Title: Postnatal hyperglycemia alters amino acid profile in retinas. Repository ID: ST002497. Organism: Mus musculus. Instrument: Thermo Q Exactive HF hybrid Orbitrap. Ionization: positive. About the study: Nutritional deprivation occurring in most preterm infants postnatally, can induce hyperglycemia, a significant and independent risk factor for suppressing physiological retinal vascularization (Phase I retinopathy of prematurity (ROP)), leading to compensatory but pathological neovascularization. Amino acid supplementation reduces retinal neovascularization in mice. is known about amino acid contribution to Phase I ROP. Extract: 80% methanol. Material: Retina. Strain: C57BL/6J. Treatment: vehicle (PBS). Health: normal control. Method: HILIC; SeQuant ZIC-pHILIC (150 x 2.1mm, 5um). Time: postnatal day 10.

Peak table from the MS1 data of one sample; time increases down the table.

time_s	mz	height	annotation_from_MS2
461	138.043	2.8e6
461	116.071	2.6e6
461	137.075	2.3e6
461	137.017	2.1e6
461	269.009	9.9e5
461	269.169	8.2e5
461	372.151	4.4e5
466	400.182	3.0e6
466	118.109	1.8e6
466	118.063	1.6e6
467	137.074	5.5e5
469	559.151	7.2e6	C20H24N8NaO10+
469	407.200	9.9e5
469	112.051	5.1e5
470	132.102	4.9e7
470	86.097	1.1e7
470	118.063	3.3e6
471	139.119	1.7e7
471	88.076	1.6e7
471	92.111	4.7e6
471	189.087	4.5e6	Aceglutamide, C7H12N2O4 [M+H]+
472	118.086	2.9e8
472	132.129	4.4e5
474	291.069	1.1e7
474	332.096	7.8e5
475	248.149	2.7e7	CAR 4:0;O, C11H21NO5 [M+H]+
475	118.109	3.1e6
475	307.043	1.2e6
475	119.083	8.8e5
475	118.156	4.4e5
475	418.139	4.3e5
477	118.064	1.6e6
480	473.178	9.9e5
482	118.110	1.1e6
482	164.092	8.8e5
482	148.060	8.1e5
482	203.139	5.8e5
483	150.058	1.1e8
483	133.032	1.7e7
483	139.050	1.4e7
483	102.055	9.3e5
483	151.058	6.8e5
485	156.072	2.7e7
485	104.053	4.6e6
485	150.024	1.1e6
485	158.068	1.1e6
485	109.064	8.5e5
485	249.061	6.4e5
486	144.081	4.9e5
488	205.097	5.0e7
488	188.070	2.1e7
488	227.079	3.6e6
488	409.187	1.2e6	C22H25N4O4+
488	155.069	1.0e6
488	146.060	8.9e5
488	159.092	6.2e5
490	150.092	9.1e5
490	150.025	7.6e5
497	138.055	6.9e6
497	157.061	4.5e6
502	245.161	5.2e6
502	166.086	5.0e5
503	487.178	9.1e6
503	266.074	5.9e6
503	509.160	1.5e6
506	244.093	2.6e7
506	112.051	1.9e7
507	119.016	1.9e6
507	136.043	7.1e5
508	187.108	2.9e6
508	417.124	1.5e6
508	204.134	5.0e5
508	152.090	4.8e5
510	395.142	4.5e6
513	152.022	6.6e5
515	152.090	8.0e5
517	152.023	1.1e6
518	174.038	1.2e7
518	175.071	6.0e5
519	152.057	1.1e8
519	303.106	4.0e6	C10H11N10O2+
519	127.050	3.3e6
519	148.097	1.2e6
519	135.030	4.8e5
521	153.054	2.0e6
522	325.088	5.4e6
522	627.187	4.8e6
522	217.118	5.9e5
522	255.120	5.4e5
523	104.071	4.1e7
523	152.024	6.7e5
523	196.020	5.9e5
525	105.074	1.7e6
527	281.135	1.3e6	C11H17N6O3+
527	190.012	8.1e5
527	152.023	7.4e5
529	229.118	8.7e5
530	269.135	9.4e5
531	130.086	3.0e7
531	84.081	1.8e6
531	457.130	1.3e6
533	166.072	4.4e5
534	118.109	7.0e5
536	118.064	6.0e5
537	118.086	7.5e7
537	212.095	1.2e7
537	170.092	8.9e6
537	306.080	7.1e6
537	77.092	1.7e6
537	123.097	4.3e5
538	124.100	1.5e7
538	72.081	1.0e7
540	116.048	9.1e5
540	118.063	7.8e5
540	322.055	6.4e5
541	284.098	4.7e7
541	589.173	1.7e6
541	567.191	1.5e6	C20H27N10O10+
541	116.093	1.0e6
541	285.096	5.8e5
541	310.176	5.4e5
542	116.048	7.4e5
544	133.061	1.0e6
545	117.068	8.0e5
548	116.094	3.0e6
549	399.162	1.4e6
550	116.093	3.9e6
550	157.097	9.5e5
550	307.084	7.0e5
552	116.048	5.3e6
552	117.068	1.5e6
552	122.060	6.2e5
552	203.139	5.5e5
553	116.071	4.8e8
553	70.066	1.5e7
553	75.076	1.3e6
555	122.085	5.9e7
555	121.081	2.0e6
555	231.134	1.8e6	C10H19N2O4+
556	116.093	5.3e6
556	122.109	6.5e5
556	138.052	5.5e5
557	160.097	1.3e6
557	327.158	6.1e5
559	241.154	5.0e6	C12H21N2O3+
560	258.108	5.9e5
562	116.048	3.2e6
562	116.094	2.2e6
562	189.123	1.1e6
566	182.127	4.8e5
568	170.092	1.3e7
568	123.044	3.0e6
568	119.049	1.4e6
568	231.170	1.3e6
568	147.044	1.2e6
568	204.063	9.8e5	C9H11NNaO3+
569	182.081	8.0e7
569	192.108	1.2e7
569	165.054	9.5e6
569	136.076	8.9e6
569	104.071	2.5e6
569	234.077	1.7e6
569	146.980	1.6e6
569	198.089	1.2e6
569	226.045	9.9e5
569	91.055	9.5e5
569	174.085	8.9e5
569	145.100	8.0e5
569	191.105	6.3e5
569	95.050	5.4e5
571	229.154	3.8e6	C11H21N2O3+
572	162.149	1.2e6
572	182.036	6.6e5
573	173.092	3.2e6
575	146.081	9.8e6	C6H12NO3+
575	134.081	1.4e6
575	244.129	8.4e5
575	161.092	4.4e5
576	100.076	4.6e5
578	282.119	4.7e6
579	162.075	6.4e6
583	162.150	8.3e6
583	162.075	8.2e6
583	160.096	9.9e5
584	162.112	8.7e8	C7H16NO3+
584	103.039	9.0e5
584	233.063	7.4e5
586	160.133	1.1e8
586	163.110	2.2e6
586	102.092	1.5e6
586	371.113	5.3e5
587	146.118	5.0e7
587	162.149	7.4e6
587	162.074	5.3e6
588	247.057	8.5e5
590	160.097	9.7e5
590	160.171	7.5e5
590	146.086	4.8e5
591	162.150	4.5e6
591	259.092	9.2e5	C10H15N2O6+
592	203.102	5.5e5
595	385.128	7.8e6	S-adenosylhomocysteine, C14H20N6O5S [M+H]+
595	144.982	3.9e6
595	262.128	4.9e5
595	129.066	4.8e5
596	175.108	9.9e5
596	203.052	8.8e5
598	166.053	1.6e6	Methionine sulfoxide, C5H11NO3S [M+H]+
598	322.106	5.8e5
598	162.076	5.3e5
599	172.067	5.1e5
600	219.097	4.3e5
610	212.095	6.6e6
610	406.132	9.6e5
610	274.092	5.1e5
610	137.046	5.0e5
610	314.084	4.4e5
615	118.087	4.9e6
615	132.066	1.3e6
615	100.076	6.1e5
616	181.033	5.1e5
616	159.051	4.9e5
617	148.060	1.6e6
617	102.055	6.4e5
618	310.113	6.7e5
618	332.095	4.6e5
622	205.068	4.3e6
624	90.056	1.4e7
624	176.128	9.3e5	C8H18NO3+
624	91.059	4.9e5
628	104.071	1.6e7
628	105.074	7.2e5
629	162.112	6.5e6
629	160.133	7.5e5
633	174.087	2.5e6
633	241.129	9.7e5	Anserine, C10H16N4O3 [M+H]+
633	213.098	6.1e5
633	192.050	6.0e5
634	144.982	4.1e6
634	260.171	4.8e5
635	122.081	6.1e5
637	191.102	4.7e6
638	263.073	4.1e6
638	229.118	1.6e6
641	348.070	6.2e6	C10H15N5O7P+
641	231.145	1.3e6
641	370.052	6.5e5
643	132.068	8.6e6
644	120.066	2.4e7
644	102.055	2.4e6
644	125.076	1.7e6
644	74.061	1.1e6
644	86.061	7.5e5
644	276.191	6.0e5
646	133.074	1.4e7
646	156.077	8.9e6	histidine, C6H9N3O2 [M+H]+
646	280.092	8.6e5
646	110.072	7.3e5
646	132.159	5.8e5
648	258.110	1.5e7
648	132.105	5.4e6
649	146.117	1.1e7
650	132.103	2.0e7
652	154.059	1.2e6
652	259.113	1.1e6
653	389.179	1.6e6
653	132.051	1.2e6
653	285.128	7.9e5
653	87.079	5.1e5
653	136.048	4.6e5
654	132.187	1.0e6
654	132.055	8.6e5
654	147.121	6.7e5
656	664.116	6.8e5
656	131.661	6.7e5
658	132.077	2.3e9
658	114.066	6.7e6
658	525.285	2.3e6
658	264.143	1.5e6
658	72.056	4.7e5
658	263.221	4.6e5
659	263.146	8.5e7
659	132.104	2.4e7
660	131.658	7.9e5
660	132.498	7.9e5
662	132.049	2.4e7
662	132.260	6.4e5
662	87.079	5.9e5
663	133.074	2.5e7
665	132.131	2.1e6
665	134.083	1.6e6
665	132.187	7.2e5
665	132.181	5.6e5
666	90.056	2.8e7
666	131.969	6.1e5
668	132.183	5.7e5
668	131.660	5.3e5
669	129.066	1.7e6
670	132.049	3.5e6
670	132.022	1.6e6
670	94.063	6.4e5
672	132.105	1.0e7
672	132.050	9.5e6
672	217.129	3.4e6
672	215.069	1.1e6
672	177.039	5.9e5
672	146.980	5.8e5
673	156.077	2.3e7
673	165.088	3.2e6
673	147.043	1.4e6
673	144.982	1.2e6
673	147.108	1.1e6
673	261.144	7.4e5
675	110.072	1.6e6
675	230.095	1.1e6
675	148.004	9.1e5
676	190.071	8.4e5
680	251.036	4.4e7
680	110.027	1.5e7
680	143.048	1.5e7
680	167.048	1.3e7
680	376.051	8.2e6
680	127.025	5.8e6
680	501.066	4.5e6
680	125.996	2.9e6
680	518.092	2.5e6
680	229.118	2.1e6
680	393.077	2.1e6
680	127.021	1.6e6
680	120.066	1.4e6
680	485.071	8.4e5
680	433.105	6.0e5
680	643.107	5.8e5
680	610.086	4.7e5
682	126.022	2.9e8
682	308.091	1.6e7
682	146.092	1.3e7
682	626.081	3.1e6
682	235.041	1.6e6
682	108.012	8.8e5
682	751.096	6.7e5
684	126.047	2.9e6
684	125.997	1.6e6
684	130.024	1.0e6
684	160.108	6.7e5
684	147.140	4.4e5
685	147.043	3.1e6
685	522.120	2.4e6
685	272.091	1.2e6
685	647.135	9.4e5
685	189.123	7.3e5
685	104.071	5.5e5
685	219.097	5.5e5
687	147.076	5.1e8	Glutamine, C5H10N2O3 [M+H]+
687	130.050	2.1e8
687	126.048	1.7e6
687	397.105	4.5e5
688	84.045	3.3e7
688	171.076	1.1e7	C7H11N2O3+
688	101.071	4.0e6
688	148.073	3.1e6
688	130.023	2.3e6
688	131.047	5.8e5
688	293.145	5.5e5
691	147.108	5.1e6
691	130.076	1.9e6
693	523.105	5.8e5
694	273.075	1.7e6
694	148.027	1.0e6
696	147.109	2.3e6
696	130.077	1.1e6
697	90.056	2.2e6
699	148.060	1.9e8
699	176.103	7.0e6
699	133.061	6.6e6
699	102.055	5.4e6
699	154.074	1.8e6
699	147.045	8.2e5
699	149.057	5.2e5
700	184.026	2.6e6
700	158.045	1.2e6
700	309.087	5.0e5
702	184.029	4.2e6
702	104.090	1.7e6
704	176.055	8.2e6
704	183.936	7.2e5
704	184.163	5.7e5
705	184.073	7.1e8
705	104.090	2.9e6
705	104.051	2.6e6
705	98.985	6.1e5
705	86.075	5.0e5
707	104.071	2.5e8
707	86.061	4.3e7
707	87.045	4.1e7
707	367.139	4.0e7
707	105.074	1.1e7
707	125.000	2.0e6
707	185.070	1.6e6
707	80.050	6.3e5
